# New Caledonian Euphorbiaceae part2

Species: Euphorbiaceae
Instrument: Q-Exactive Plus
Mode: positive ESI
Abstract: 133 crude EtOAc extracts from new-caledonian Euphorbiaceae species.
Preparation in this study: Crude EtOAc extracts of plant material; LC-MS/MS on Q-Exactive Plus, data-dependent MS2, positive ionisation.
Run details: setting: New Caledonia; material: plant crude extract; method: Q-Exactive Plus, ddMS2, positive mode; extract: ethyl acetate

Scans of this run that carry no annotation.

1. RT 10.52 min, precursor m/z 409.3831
69.071 ... 29 / 81.070 ... 50 / 95.086 ... 100 / 107.086 ... 26 / 109.101 ... 86 / 121.101 ... 31 / 123.117 ... 41 / 135.117 ... 30 / 137.132 ... 35 / 149.132 ... 35 / 161.132 ... 16 / 163.148 ... 23 / 203.180 ... 16 / 231.211 ... 16

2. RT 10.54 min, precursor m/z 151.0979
67.030 ... 11 / 68.033 ... 5 / 68.050 ... 10 / 69.045 ... 11 / 83.061 ... 9 / 84.056 ... 8 / 109.076 ... 15 / 110.072 ... 48 / 110.083 ... 6 / 111.079 ... 83 / 124.087 ... 16 / 134.071 ... 12 / 135.092 ... 5 / 151.098 ... 100

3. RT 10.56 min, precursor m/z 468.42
55.055 ... 17 / 67.055 ... 25 / 69.070 ... 68 / 81.070 ... 100 / 84.081 ... 68 / 93.070 ... 37 / 95.086 ... 63 / 107.086 ... 38 / 109.101 ... 32 / 121.102 ... 24 / 123.117 ... 18 / 135.117 ... 30 / 152.143 ... 19 / 468.419 ... 23

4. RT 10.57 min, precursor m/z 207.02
56.050 ... 3 / 95.061 ... 4 / 112.087 ... 3 / 115.964 ... 100 / 116.972 ... 3 / 124.087 ... 3 / 133.975 ... 20 / 137.082 ... 15 / 148.086 ... 3 / 161.082 ... 4 / 165.077 ... 3 / 165.113 ... 4 / 179.093 ... 4 / 184.002 ... 3

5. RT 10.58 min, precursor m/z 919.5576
420.231 ... 27 / 475.211 ... 42 / 477.262 ... 31 / 485.233 ... 27 / 491.244 ... 58 / 503.244 ... 92 / 504.251 ... 42 / 515.243 ... 41 / 518.231 ... 100 / 531.239 ... 99 / 535.237 ... 42 / 559.234 ... 48 / 563.265 ... 60 / 591.259 ... 50

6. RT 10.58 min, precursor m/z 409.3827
69.070 ... 19 / 81.070 ... 43 / 95.086 ... 100 / 107.086 ... 24 / 109.101 ... 98 / 111.117 ... 17 / 121.101 ... 28 / 123.117 ... 46 / 135.117 ... 27 / 137.132 ... 39 / 149.132 ... 44 / 163.148 ... 25 / 191.179 ... 21 / 203.179 ... 17

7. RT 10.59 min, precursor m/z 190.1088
66.034 ... 14 / 67.030 ... 23 / 80.050 ... 30 / 81.045 ... 13 / 107.061 ... 50 / 108.056 ... 23 / 110.071 ... 15 / 122.071 ... 23 / 148.087 ... 67 / 149.082 ... 100 / 150.089 ... 42 / 163.098 ... 21 / 173.082 ... 22 / 190.108 ... 75

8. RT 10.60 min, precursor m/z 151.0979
67.030 ... 11 / 68.033 ... 7 / 68.050 ... 10 / 69.045 ... 10 / 82.066 ... 5 / 83.061 ... 9 / 84.056 ... 8 / 109.076 ... 15 / 110.072 ... 50 / 111.079 ... 83 / 124.087 ... 17 / 134.071 ... 10 / 135.092 ... 5 / 151.098 ... 100

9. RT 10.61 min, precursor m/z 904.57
459.216 ... 28 / 460.224 ... 71 / 461.229 ... 40 / 473.233 ... 33 / 492.253 ... 41 / 493.256 ... 23 / 503.244 ... 23 / 505.220 ... 23 / 515.243 ... 27 / 519.237 ... 36 / 520.242 ... 27 / 531.239 ... 29 / 825.530 ... 91 / 826.534 ... 100

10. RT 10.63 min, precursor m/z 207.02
64.007 ... 8 / 95.061 ... 4 / 112.087 ... 3 / 115.964 ... 100 / 116.972 ... 3 / 124.087 ... 3 / 133.975 ... 21 / 137.082 ... 16 / 148.087 ... 4 / 161.082 ... 3 / 165.113 ... 4 / 179.093 ... 3 / 184.002 ... 3 / 189.113 ... 3

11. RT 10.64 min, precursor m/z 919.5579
476.259 ... 16 / 477.267 ... 10 / 485.234 ... 24 / 503.244 ... 36 / 504.249 ... 19 / 513.227 ... 15 / 515.244 ... 30 / 531.239 ... 100 / 532.243 ... 23 / 559.234 ... 48 / 560.237 ... 10 / 591.260 ... 43 / 592.264 ... 11 / 659.286 ... 10

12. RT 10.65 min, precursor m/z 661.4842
69.070 ... 1 / 81.070 ... 4 / 95.086 ... 1 / 107.086 ... 1 / 109.102 ... 1 / 112.087 ... 1 / 121.100 ... 1 / 149.133 ... 1 / 253.104 ... 27 / 253.134 ... 1 / 253.143 ... 1 / 253.829 ... 1 / 254.108 ... 1 / 661.485 ... 100

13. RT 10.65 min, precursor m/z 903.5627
459.216 ... 37 / 460.225 ... 100 / 461.231 ... 30 / 473.233 ... 29 / 492.252 ... 64 / 503.243 ... 22 / 505.220 ... 30 / 515.244 ... 26 / 519.238 ... 54 / 520.245 ... 32 / 531.240 ... 27 / 533.255 ... 24 / 825.530 ... 94 / 826.534 ... 38

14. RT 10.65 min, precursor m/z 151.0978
67.030 ... 10 / 68.033 ... 5 / 68.050 ... 10 / 69.045 ... 8 / 82.066 ... 5 / 83.061 ... 8 / 84.056 ... 8 / 109.076 ... 15 / 110.072 ... 44 / 111.079 ... 86 / 124.087 ... 18 / 134.071 ... 11 / 135.092 ... 5 / 151.098 ... 100

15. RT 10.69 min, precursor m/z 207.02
95.061 ... 3 / 112.087 ... 2 / 115.964 ... 100 / 116.972 ... 2 / 133.975 ... 18 / 137.082 ... 11 / 148.087 ... 2 / 156.991 ... 2 / 161.082 ... 2 / 165.077 ... 2 / 165.113 ... 3 / 179.093 ... 3 / 184.002 ... 3 / 189.113 ... 2

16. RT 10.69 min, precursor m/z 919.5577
476.259 ... 24 / 485.234 ... 21 / 503.244 ... 53 / 504.249 ... 32 / 513.229 ... 12 / 515.244 ... 28 / 531.239 ... 100 / 532.242 ... 24 / 541.223 ... 9 / 559.233 ... 42 / 560.235 ... 9 / 591.260 ... 48 / 592.264 ... 12 / 659.284 ... 9

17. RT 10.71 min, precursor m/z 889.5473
69.071 ... 5 / 487.214 ... 15 / 505.223 ... 19 / 506.228 ... 5 / 515.207 ... 5 / 517.223 ... 15 / 523.234 ... 5 / 533.219 ... 100 / 534.221 ... 23 / 551.228 ... 7 / 561.213 ... 24 / 562.219 ... 5 / 593.239 ... 17 / 611.251 ... 6

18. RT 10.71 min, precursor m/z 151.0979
67.030 ... 9 / 68.050 ... 9 / 69.045 ... 11 / 82.066 ... 5 / 83.061 ... 9 / 84.056 ... 7 / 95.061 ... 4 / 109.076 ... 16 / 110.072 ... 44 / 111.079 ... 84 / 124.087 ... 16 / 134.071 ... 11 / 135.092 ... 5 / 151.098 ... 100

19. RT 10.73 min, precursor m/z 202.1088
79.030 ... 6 / 93.045 ... 6 / 95.061 ... 4 / 102.092 ... 4 / 114.956 ... 3 / 119.061 ... 3 / 120.056 ... 18 / 121.064 ... 4 / 134.071 ... 6 / 161.082 ... 100 / 162.089 ... 8 / 175.098 ... 6 / 179.093 ... 5 / 202.108 ... 22

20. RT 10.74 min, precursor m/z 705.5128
57.071 ... 1 / 65.964 ... 1 / 65.967 ... 1 / 81.071 ... 1 / 89.061 ... 1 / 295.154 ... 1 / 296.156 ... 1 / 297.166 ... 1 / 321.054 ... 1 / 495.265 ... 1 / 497.879 ... 1 / 705.509 ... 100

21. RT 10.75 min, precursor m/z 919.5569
311.295 ... 10 / 476.259 ... 31 / 485.233 ... 18 / 503.244 ... 68 / 504.249 ... 35 / 513.228 ... 13 / 515.244 ... 23 / 531.239 ... 100 / 532.242 ... 25 / 541.227 ... 10 / 545.255 ... 12 / 559.234 ... 44 / 591.260 ... 54 / 592.264 ... 13

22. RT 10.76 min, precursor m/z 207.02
95.061 ... 3 / 112.087 ... 3 / 115.964 ... 100 / 116.973 ... 2 / 133.975 ... 20 / 137.082 ... 13 / 148.086 ... 3 / 156.990 ... 2 / 161.082 ... 2 / 165.077 ... 3 / 165.113 ... 3 / 179.093 ... 2 / 184.001 ... 3 / 189.113 ... 3

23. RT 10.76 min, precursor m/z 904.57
459.217 ... 56 / 460.221 ... 34 / 473.233 ... 97 / 474.236 ... 49 / 487.254 ... 40 / 503.244 ... 77 / 504.248 ... 45 / 515.244 ... 100 / 516.247 ... 62 / 531.238 ... 48 / 575.265 ... 99 / 576.269 ... 64 / 825.530 ... 71 / 826.534 ... 74

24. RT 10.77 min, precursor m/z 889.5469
69.070 ... 4 / 487.213 ... 13 / 505.223 ... 19 / 506.228 ... 5 / 515.205 ... 4 / 517.224 ... 14 / 523.236 ... 4 / 533.218 ... 100 / 534.219 ... 21 / 551.228 ... 7 / 561.213 ... 22 / 562.217 ... 6 / 593.239 ... 16 / 611.248 ... 5

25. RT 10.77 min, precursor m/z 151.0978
67.030 ... 11 / 68.033 ... 6 / 68.050 ... 11 / 69.045 ... 11 / 83.061 ... 9 / 84.056 ... 7 / 97.076 ... 5 / 109.076 ... 16 / 110.072 ... 48 / 111.079 ... 83 / 124.087 ... 17 / 134.071 ... 11 / 135.092 ... 5 / 151.098 ... 100

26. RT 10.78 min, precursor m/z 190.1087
66.035 ... 13 / 67.030 ... 21 / 80.050 ... 25 / 107.061 ... 53 / 108.056 ... 23 / 110.072 ... 16 / 111.079 ... 15 / 122.071 ... 22 / 148.087 ... 84 / 149.082 ... 100 / 150.090 ... 53 / 163.098 ... 30 / 173.082 ... 24 / 190.108 ... 81

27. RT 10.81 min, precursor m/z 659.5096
57.070 ... 2 / 164.083 ... 5 / 165.091 ... 100 / 166.094 ... 6 / 175.075 ... 2 / 176.083 ... 2 / 177.091 ... 2 / 203.106 ... 14 / 204.112 ... 5 / 205.122 ... 5 / 217.122 ... 4 / 393.205 ... 3 / 428.364 ... 3 / 429.368 ... 2

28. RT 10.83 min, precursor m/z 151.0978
67.030 ... 9 / 68.050 ... 9 / 69.045 ... 10 / 82.066 ... 5 / 83.061 ... 9 / 84.056 ... 7 / 109.076 ... 14 / 110.072 ... 46 / 111.079 ... 82 / 122.071 ... 4 / 124.087 ... 17 / 134.071 ... 12 / 135.092 ... 5 / 151.098 ... 100

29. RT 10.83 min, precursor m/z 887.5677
459.217 ... 51 / 460.221 ... 24 / 461.231 ... 16 / 473.233 ... 38 / 487.249 ... 24 / 515.245 ... 34 / 533.255 ... 59 / 534.256 ... 17 / 575.265 ... 38 / 593.275 ... 73 / 809.536 ... 21 / 827.547 ... 100 / 828.549 ... 42 / 887.565 ... 88

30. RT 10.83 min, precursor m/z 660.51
57.070 ... 1 / 69.071 ... 2 / 83.086 ... 2 / 164.083 ... 2 / 165.091 ... 100 / 166.094 ... 14 / 177.090 ... 1 / 179.107 ... 1 / 203.107 ... 5 / 204.111 ... 3 / 205.122 ... 4 / 217.122 ... 1 / 253.104 ... 3 / 429.370 ... 2

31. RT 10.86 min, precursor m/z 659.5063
83.086 ... 2 / 109.101 ... 2 / 164.083 ... 4 / 165.091 ... 100 / 166.094 ... 6 / 175.075 ... 2 / 176.083 ... 2 / 177.091 ... 2 / 203.107 ... 11 / 204.112 ... 4 / 205.122 ... 5 / 217.122 ... 3 / 393.206 ... 2 / 428.364 ... 3

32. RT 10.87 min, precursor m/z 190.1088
66.034 ... 17 / 67.030 ... 24 / 80.050 ... 25 / 81.045 ... 12 / 107.061 ... 55 / 108.056 ... 22 / 110.072 ... 16 / 122.071 ... 25 / 148.087 ... 83 / 149.082 ... 100 / 150.090 ... 45 / 163.098 ... 26 / 173.082 ... 23 / 190.108 ... 68

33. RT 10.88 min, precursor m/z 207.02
95.061 ... 4 / 112.087 ... 3 / 115.964 ... 100 / 116.973 ... 3 / 123.080 ... 2 / 133.975 ... 21 / 137.082 ... 16 / 148.087 ... 3 / 156.991 ... 3 / 161.082 ... 2 / 165.113 ... 4 / 179.093 ... 3 / 184.001 ... 4 / 189.114 ... 3

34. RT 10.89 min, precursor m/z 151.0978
67.030 ... 10 / 68.050 ... 10 / 69.045 ... 11 / 83.061 ... 9 / 84.056 ... 6 / 95.061 ... 5 / 109.076 ... 16 / 110.072 ... 46 / 111.079 ... 82 / 122.071 ... 5 / 124.087 ... 16 / 134.071 ... 11 / 135.092 ... 5 / 151.098 ... 100

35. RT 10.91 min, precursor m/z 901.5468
499.212 ... 24 / 500.222 ... 5 / 517.223 ... 27 / 518.228 ... 8 / 527.208 ... 5 / 529.223 ... 23 / 535.234 ... 7 / 545.218 ... 100 / 546.221 ... 26 / 555.203 ... 9 / 563.227 ... 5 / 573.213 ... 29 / 574.215 ... 7 / 605.239 ... 12

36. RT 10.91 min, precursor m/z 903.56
460.225 ... 11 / 499.211 ... 18 / 500.217 ... 25 / 501.228 ... 11 / 517.223 ... 13 / 518.227 ... 22 / 519.236 ... 14 / 529.222 ... 18 / 530.226 ... 21 / 545.218 ... 53 / 546.221 ... 100 / 547.222 ... 33 / 573.211 ... 13 / 574.216 ... 27

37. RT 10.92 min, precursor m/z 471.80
64.068 ... 100 / 74.097 ... 9 / 81.070 ... 12 / 168.041 ... 6

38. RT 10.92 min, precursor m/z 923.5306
523.210 ... 3 / 525.224 ... 3 / 551.206 ... 100 / 552.209 ... 21 / 554.194 ... 2 / 569.215 ... 8 / 585.213 ... 6 / 586.218 ... 3 / 595.195 ... 20 / 596.199 ... 5 / 601.240 ... 6 / 627.222 ... 5 / 645.230 ... 6 / 646.237 ... 3

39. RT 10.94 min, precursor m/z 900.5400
473.193 ... 5 / 499.213 ... 24 / 501.236 ... 4 / 517.224 ... 32 / 527.208 ... 6 / 529.224 ... 24 / 535.235 ... 6 / 545.219 ... 100 / 555.203 ... 8 / 561.213 ... 11 / 562.219 ... 6 / 563.229 ... 5 / 573.213 ... 28 / 605.239 ... 13

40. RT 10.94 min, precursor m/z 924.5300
523.211 ... 5 / 551.206 ... 100 / 552.209 ... 61 / 553.214 ... 8 / 569.217 ... 7 / 570.219 ... 4 / 585.211 ... 6 / 586.215 ... 7 / 595.196 ... 17 / 596.200 ... 12 / 601.241 ... 4 / 627.220 ... 3 / 645.232 ... 7 / 646.237 ... 6

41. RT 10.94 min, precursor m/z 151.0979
67.030 ... 15 / 68.033 ... 7 / 68.050 ... 11 / 69.045 ... 13 / 82.066 ... 6 / 83.061 ... 8 / 84.056 ... 7 / 109.077 ... 16 / 110.072 ... 50 / 111.079 ... 83 / 124.087 ... 17 / 134.071 ... 11 / 135.092 ... 5 / 151.098 ... 100

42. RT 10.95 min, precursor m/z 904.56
500.217 ... 30 / 501.221 ... 27 / 517.222 ... 13 / 518.227 ... 24 / 519.231 ... 26 / 530.226 ... 27 / 531.233 ... 33 / 545.218 ... 36 / 546.221 ... 98 / 547.224 ... 100 / 548.225 ... 22 / 574.216 ... 27 / 575.218 ... 27 / 607.244 ... 13

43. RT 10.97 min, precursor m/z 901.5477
499.213 ... 26 / 500.213 ... 6 / 517.223 ... 24 / 518.228 ... 8 / 527.208 ... 6 / 529.224 ... 24 / 530.228 ... 5 / 535.235 ... 5 / 545.219 ... 100 / 546.222 ... 23 / 555.203 ... 8 / 573.213 ... 28 / 574.216 ... 6 / 605.239 ... 12

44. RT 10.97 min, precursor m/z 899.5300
505.183 ... 8 / 515.208 ... 20 / 516.216 ... 12 / 517.224 ... 100 / 518.228 ... 7 / 533.219 ... 8 / 535.236 ... 7 / 545.218 ... 17 / 548.205 ... 7 / 561.214 ... 89 / 562.219 ... 16 / 563.229 ... 8 / 593.240 ... 29 / 621.234 ... 25

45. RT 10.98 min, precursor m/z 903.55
499.212 ... 17 / 500.217 ... 27 / 517.223 ... 17 / 518.227 ... 25 / 529.223 ... 18 / 530.227 ... 25 / 531.237 ... 23 / 545.219 ... 57 / 546.222 ... 100 / 547.225 ... 37 / 573.213 ... 13 / 574.217 ... 31 / 575.220 ... 10 / 606.242 ... 12

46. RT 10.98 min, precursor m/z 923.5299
522.202 ... 2 / 523.211 ... 4 / 525.227 ... 3 / 547.233 ... 2 / 551.205 ... 100 / 552.208 ... 21 / 569.215 ... 7 / 585.210 ... 6 / 586.219 ... 4 / 595.195 ... 22 / 596.199 ... 5 / 601.244 ... 6 / 627.220 ... 3 / 645.233 ... 9

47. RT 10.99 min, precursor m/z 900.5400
69.070 ... 4 / 499.213 ... 24 / 501.226 ... 4 / 517.224 ... 33 / 527.208 ... 5 / 529.224 ... 23 / 535.235 ... 6 / 545.218 ... 100 / 555.202 ... 8 / 561.213 ... 11 / 562.218 ... 6 / 563.228 ... 5 / 573.213 ... 29 / 605.239 ... 13

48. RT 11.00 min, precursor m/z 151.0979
67.030 ... 12 / 68.033 ... 7 / 68.050 ... 10 / 69.045 ... 9 / 83.061 ... 9 / 84.056 ... 7 / 109.077 ... 14 / 110.072 ... 50 / 111.080 ... 88 / 122.072 ... 5 / 124.087 ... 15 / 134.071 ... 10 / 135.092 ... 5 / 151.098 ... 100

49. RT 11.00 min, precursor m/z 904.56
485.234 ... 29 / 500.216 ... 28 / 501.223 ... 24 / 515.246 ... 31 / 518.227 ... 24 / 530.226 ... 26 / 531.238 ... 90 / 532.243 ... 48 / 545.218 ... 32 / 546.222 ... 100 / 547.224 ... 92 / 559.235 ... 31 / 574.217 ... 24 / 575.219 ... 27

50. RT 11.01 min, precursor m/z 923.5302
523.212 ... 4 / 551.206 ... 100 / 552.209 ... 55 / 553.212 ... 7 / 569.215 ... 6 / 570.221 ... 5 / 585.211 ... 5 / 586.215 ... 6 / 595.196 ... 19 / 596.199 ... 12 / 601.246 ... 5 / 602.247 ... 3 / 645.233 ... 9 / 646.238 ... 3
